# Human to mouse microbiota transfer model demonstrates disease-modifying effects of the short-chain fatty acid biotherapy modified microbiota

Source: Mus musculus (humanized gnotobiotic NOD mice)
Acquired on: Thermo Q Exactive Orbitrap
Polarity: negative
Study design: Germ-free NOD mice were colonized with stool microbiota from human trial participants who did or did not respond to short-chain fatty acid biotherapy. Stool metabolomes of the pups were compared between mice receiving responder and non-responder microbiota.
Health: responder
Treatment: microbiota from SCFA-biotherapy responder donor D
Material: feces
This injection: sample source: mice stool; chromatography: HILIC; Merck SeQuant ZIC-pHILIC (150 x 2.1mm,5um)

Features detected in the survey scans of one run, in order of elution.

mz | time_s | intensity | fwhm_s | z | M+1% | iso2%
228.0512 | 701 | 4.3e5 | 29 | - | - | -
138.0673 | 701 | 3.5e5 | 18 | - | - | -
165.0555 | 701 | 3.5e5 | 33 | - | - | -
167.0348 | 701 | 2.7e5 | 22 | - | - | -
220.0823 | 702 | 7.3e5 | 40 | - | - | -
276.1085 | 702 | 7.0e5 | 92 | - | - | -
198.0883 | 702 | 6.5e5 | 19 | - | - | -
321.0608 | 702 | 3.0e5 | 19 | - | - | -
272.0890 | 703 | 2.8e6 | 18 | 1 | 10 | -
258.0615 | 703 | 5.0e5 | 50 | - | - | -
415.1739 | 703 | 3.6e5 | 43 | - | - | -
263.0228 | 703 | 3.4e5 | 17 | - | - | -
511.1769 | 704 | 4.2e5 | 18 | - | - | -
172.9913 | 704 | 3.7e5 | 16 | - | - | -
259.0387 | 704 | 3.6e5 | 15 | - | - | -
267.0721 | 705 | 2.4e6 | 16 | - | - | -
269.0780 | 705 | 4.7e5 | 16 | - | - | -
87.0086 | 705 | 3.2e5 | 64 | - | - | -
153.0391 | 706 | 2.7e6 | 17 | 2 | 15 | -
133.0505 | 706 | 6.9e5 | 26 | - | - | -
533.1292 | 706 | 2.6e5 | 17 | - | - | -
347.1466 | 707 | 5.9e5 | 16 | - | - | -
225.0990 | 708 | 1.3e6 | 16 | - | - | -
258.1095 | 708 | 4.5e5 | 40 | - | - | -
289.0561 | 708 | 2.9e5 | 21 | - | - | -
471.2673 | 708 | 2.6e5 | 14 | - | - | -
318.0827 | 709 | 2.3e6 | 19 | 1 | 18 | -
274.1408 | 709 | 1.3e6 | 18 | 1 | 14 | -
213.0004 | 709 | 4.7e5 | 15 | - | - | -
345.0970 | 709 | 3.7e5 | 38 | - | - | -
344.0805 | 709 | 3.3e5 | 28 | - | - | -
407.1565 | 709 | 2.7e5 | 25 | - | - | -
173.0078 | 710 | 1.2e6 | 15 | - | - | -
347.1119 | 711 | 5.7e5 | 19 | - | - | -
257.1254 | 711 | 3.2e5 | 15 | - | - | -
326.0601 | 712 | 2.6e5 | 19 | - | - | -
319.1146 | 712 | 9.3e5 | 17 | - | - | -
304.0520 | 712 | 2.7e5 | 7 | - | - | -
299.0997 | 713 | 2.4e6 | 27 | - | - | -
220.0395 | 713 | 2.0e6 | 14 | - | - | -
329.1473 | 713 | 8.4e5 | 19 | - | - | -
123.0450 | 713 | 3.8e5 | 21 | - | - | -
135.0450 | 713 | 3.6e5 | 19 | - | - | -
453.1498 | 713 | 3.5e5 | 17 | - | - | -
251.0560 | 713 | 2.6e5 | 40 | - | - | -
210.9917 | 713 | 2.5e5 | 13 | - | - | -
273.1090 | 714 | 1.0e6 | 28 | - | - | -
346.1618 | 714 | 4.4e5 | 29 | - | - | -
351.0883 | 714 | 3.2e5 | 25 | - | - | -
293.1073 | 714 | 2.7e5 | 11 | - | - | -
250.0387 | 715 | 6.9e5 | 16 | - | - | -
277.0385 | 715 | 3.2e5 | 15 | - | - | -
330.1310 | 715 | 2.7e5 | 38 | - | - | -
215.0925 | 716 | 7.4e5 | 59 | - | - | -
221.0230 | 716 | 4.9e5 | 27 | - | - | -
300.1037 | 716 | 3.9e5 | 20 | - | - | -
213.0768 | 716 | 3.7e5 | 64 | - | - | -
364.1141 | 716 | 3.5e5 | 18 | - | - | -
290.0609 | 716 | 3.5e5 | 15 | - | - | -
581.2208 | 716 | 2.7e5 | 11 | - | - | -
304.0406 | 716 | 2.6e5 | 16 | - | - | -
298.1049 | 717 | 3.8e5 | 37 | - | - | -
308.9966 | 717 | 3.6e5 | 11 | - | - | -
146.0822 | 717 | 2.8e5 | 21 | - | - | -
121.0505 | 717 | 2.6e5 | 15 | - | - | -
251.0772 | 718 | 1.4e6 | 79 | - | - | -
317.0813 | 718 | 1.0e6 | 16 | - | - | -
234.0378 | 718 | 6.0e5 | 24 | - | - | -
374.0701 | 718 | 5.2e5 | 16 | - | - | -
220.0614 | 718 | 3.9e5 | 17 | - | - | -
299.1247 | 718 | 3.2e5 | 27 | - | - | -
321.0618 | 718 | 2.9e5 | 18 | - | - | -
425.1671 | 718 | 2.8e5 | 30 | - | - | -
87.0086 | 718 | 2.7e5 | 45 | - | - | -
209.0664 | 719 | 1.5e6 | 37 | - | - | -
312.0699 | 719 | 1.2e6 | 22 | - | - | -
431.0822 | 719 | 6.7e5 | 27 | - | - | -
243.0259 | 719 | 6.3e5 | 16 | - | - | -
399.1514 | 719 | 4.9e5 | 79 | - | - | -
399.0817 | 719 | 3.3e5 | 20 | - | - | -
286.1885 | 719 | 2.9e5 | 31 | - | - | -
142.0620 | 719 | 2.8e5 | 13 | - | - | -
150.0171 | 720 | 3.0e5 | 51 | - | - | -
176.0351 | 721 | 8.6e5 | 15 | - | - | -
178.0508 | 721 | 8.4e5 | 15 | - | - | -
271.0934 | 721 | 5.5e5 | 35 | - | - | -
311.1366 | 721 | 3.4e5 | 21 | - | - | -
243.0621 | 721 | 3.0e5 | 19 | - | - | -
181.0241 | 721 | 2.9e5 | 7 | - | - | -
237.0613 | 722 | 4.6e5 | 25 | - | - | -
486.1835 | 722 | 2.7e5 | 12 | - | - | -
222.0403 | 723 | 2.6e6 | 16 | 1 | 12 | -
284.0431 | 723 | 6.6e5 | 21 | - | - | -
232.0284 | 723 | 4.8e5 | 17 | - | - | -
415.1782 | 723 | 3.3e5 | 26 | - | - | -
252.0489 | 723 | 3.1e5 | 34 | - | - | -
274.1049 | 723 | 2.7e5 | 22 | - | - | -
292.0914 | 723 | 1.0e6 | 20 | - | - | -
173.0567 | 723 | 5.1e5 | 26 | - | - | -
387.1401 | 723 | 2.9e5 | 30 | - | - | -
205.0347 | 724 | 9.6e5 | 19 | - | - | -
305.0208 | 724 | 3.9e5 | 13 | - | - | -
297.1455 | 724 | 2.7e5 | 12 | - | - | -
283.0391 | 725 | 2.8e6 | 15 | - | - | -
179.0393 | 725 | 3.6e5 | 19 | - | - | -
208.0609 | 725 | 3.0e5 | 52 | - | - | -
329.1116 | 726 | 8.1e5 | 29 | - | - | -
160.0402 | 726 | 5.0e5 | 21 | - | - | -
324.0878 | 726 | 3.5e5 | 23 | - | - | -
370.1349 | 726 | 2.9e5 | 25 | - | - | -
209.0566 | 726 | 2.8e5 | 21 | - | - | -
119.0348 | 727 | 1.1e6 | 24 | - | - | -
243.1237 | 727 | 1.1e6 | 53 | - | - | -
185.0566 | 727 | 6.3e5 | 16 | - | - | -
149.0564 | 727 | 4.4e5 | 15 | - | - | -
206.0668 | 727 | 3.8e5 | 30 | - | - | -
161.0090 | 727 | 3.5e5 | 17 | - | - | -
108.0453 | 727 | 3.4e5 | 37 | - | - | -
277.1163 | 727 | 3.4e5 | 15 | - | - | -
244.0460 | 728 | 2.6e6 | 13 | 1 | 9 | -
231.0872 | 728 | 1.0e6 | 71 | - | - | -
238.0716 | 728 | 5.5e5 | 59 | - | - | -
113.0355 | 728 | 3.0e5 | 27 | - | - | -
149.0290 | 728 | 2.8e5 | 6 | - | - | -
323.0831 | 729 | 2.3e6 | 17 | - | - | -
204.0295 | 729 | 2.3e6 | 21 | - | - | -
255.1348 | 729 | 1.8e6 | 16 | 1 | 12 | -
239.1033 | 729 | 1.3e6 | 20 | - | - | -
162.0308 | 729 | 1.2e6 | 25 | - | - | -
316.1150 | 729 | 1.1e6 | 29 | 1 | 14 | -
149.0578 | 729 | 5.5e5 | 12 | - | - | -
345.0658 | 729 | 4.7e5 | 19 | - | - | -
385.0600 | 729 | 3.3e5 | 20 | - | - | -
331.1151 | 729 | 2.9e5 | 33 | - | - | -
237.0878 | 730 | 3.4e5 | 18 | - | - | -
207.0389 | 730 | 3.1e5 | 15 | - | - | -
337.0948 | 730 | 2.8e5 | 17 | - | - | -
372.0254 | 731 | 9.7e5 | 12 | - | - | -
145.9835 | 731 | 5.4e5 | 87 | - | - | -
269.1257 | 731 | 4.7e5 | 15 | - | - | -
119.0483 | 731 | 3.4e5 | 19 | - | - | -
149.0681 | 731 | 3.4e5 | 13 | - | - | -
157.0617 | 731 | 3.3e5 | 25 | - | - | -
386.1308 | 731 | 3.2e5 | 19 | - | - | -
233.0277 | 731 | 3.2e5 | 24 | - | - | -
202.0826 | 731 | 3.0e5 | 29 | - | - | -
201.0875 | 731 | 2.7e5 | 21 | - | - | -
203.0923 | 732 | 1.7e6 | 35 | 1 | 9 | -
171.0275 | 732 | 1.1e6 | 19 | - | - | -
308.1013 | 732 | 7.4e5 | 19 | - | - | -
240.0989 | 732 | 5.5e5 | 30 | - | - | -
353.1468 | 732 | 5.3e5 | 31 | - | - | -
211.0196 | 732 | 3.8e5 | 14 | - | - | -
128.0716 | 733 | 8.4e5 | 16 | - | - | -
244.0934 | 733 | 5.7e5 | 25 | - | - | -
218.9944 | 733 | 4.3e5 | 14 | - | - | -
322.1146 | 733 | 3.4e5 | 26 | - | - | -
310.0924 | 733 | 3.2e5 | 23 | - | - | -
190.0543 | 733 | 6.4e5 | 16 | - | - | -
328.1158 | 733 | 3.7e5 | 29 | - | - | -
431.0229 | 733 | 3.2e5 | 40 | - | - | -
343.6538 | 733 | 3.0e5 | 15 | - | - | -
371.1571 | 733 | 2.6e5 | 15 | - | - | -
316.0661 | 734 | 1.1e6 | 19 | 1 | 19 | -
149.0251 | 734 | 7.1e5 | 11 | - | - | -
569.1139 | 734 | 6.2e5 | 19 | 1 | 36 | -
149.0354 | 734 | 4.1e5 | 8 | - | - | -
179.0286 | 734 | 2.6e5 | 6 | - | - | -
227.0559 | 735 | 1.4e6 | 19 | - | - | -
386.2402 | 735 | 7.3e5 | 18 | - | - | -
259.0715 | 735 | 2.9e5 | 14 | - | - | -
190.0719 | 736 | 2.7e6 | 26 | 1 | 9 | -
145.0617 | 736 | 8.1e5 | 18 | - | - | -
240.0874 | 736 | 5.7e5 | 50 | - | - | -
302.0456 | 736 | 4.1e5 | 12 | - | - | -
332.1100 | 736 | 2.8e5 | 59 | - | - | -
275.0768 | 737 | 2.3e6 | 23 | - | - | -
395.1196 | 737 | 5.9e5 | 25 | - | - | -
409.0418 | 738 | 1.2e6 | 47 | - | - | -
219.0316 | 738 | 3.5e5 | 10 | - | - | -
383.0246 | 738 | 3.4e5 | 25 | - | - | -
389.1671 | 738 | 2.6e5 | 21 | - | - | -
333.1454 | 739 | 8.7e5 | 14 | - | - | -
372.2244 | 739 | 6.5e5 | 15 | - | - | -
205.0828 | 739 | 5.1e5 | 28 | - | - | -
207.0079 | 739 | 3.9e5 | 13 | - | - | -
268.0131 | 739 | 3.8e5 | 21 | - | - | -
248.0593 | 739 | 3.7e5 | 49 | - | - | -
233.0777 | 739 | 3.7e5 | 15 | - | - | -
324.1023 | 739 | 2.8e5 | 23 | - | - | -
334.8959 | 740 | 6.8e5 | 63 | - | - | -
355.1623 | 740 | 2.7e5 | 10 | - | - | -
295.1288 | 740 | 2.6e5 | 28 | - | - | -
272.1249 | 741 | 1.4e6 | 15 | 1 | 12 | -
239.1148 | 741 | 1.0e6 | 17 | - | - | -
219.0508 | 741 | 4.7e5 | 32 | - | - | -
345.0800 | 741 | 4.0e5 | 20 | - | - | -
209.0124 | 741 | 3.0e5 | 26 | - | - | -
160.0614 | 742 | 1.6e6 | 31 | - | - | -
181.0175 | 742 | 7.2e5 | 15 | - | - | -
